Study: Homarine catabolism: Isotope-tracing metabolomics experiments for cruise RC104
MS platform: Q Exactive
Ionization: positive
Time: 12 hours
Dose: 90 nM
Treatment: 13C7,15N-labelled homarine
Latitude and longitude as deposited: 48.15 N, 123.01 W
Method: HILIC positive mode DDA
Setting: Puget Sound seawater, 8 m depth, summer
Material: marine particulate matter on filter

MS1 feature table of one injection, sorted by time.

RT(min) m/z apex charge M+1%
24.50 124.087 7.3e4 - -
24.52 245.095 6.3e4 - -
24.52 188.948 5.5e4 - -
24.54 497.856 5.0e4 - -
24.54 416.870 4.8e4 - -
24.55 85.077 7.3e5 - -
24.55 119.082 2.6e5 - -
24.55 229.950 1.4e5 - -
24.55 294.912 5.6e4 - -
24.55 116.082 4.9e4 - -
24.57 301.986 1.4e5 - -
24.57 128.980 1.1e5 - -
24.57 124.097 5.0e4 - -
24.58 228.069 1.2e5 - -
24.58 122.071 5.8e4 - -
24.58 117.102 5.3e4 - -
24.60 128.980 1.2e5 - -
24.60 128.925 7.6e4 - -
24.60 528.849 6.0e4 - -
24.60 612.833 5.9e4 - -
24.61 572.806 5.2e4 - -
24.63 62.979 7.5e4 - -
24.64 189.957 1.0e5 - -
24.64 802.815 5.5e4 - -
24.64 81.521 5.0e4 - -
24.66 129.332 1.6e5 - -
24.67 128.926 1.6e5 - -
24.67 713.821 4.8e4 - -
24.68 102.092 6.3e4 - -
24.68 532.813 5.6e4 - -
24.68 83.039 5.5e4 - -
24.68 425.852 5.0e4 - -
24.70 129.030 1.7e5 - -
24.70 128.876 9.6e4 - -
24.72 374.883 5.6e4 - -
24.73 95.050 1.0e6 - -
24.73 301.988 1.8e5 - -
24.73 885.294 7.9e4 - -
24.73 97.076 6.5e4 - -
24.73 477.840 6.3e4 - -
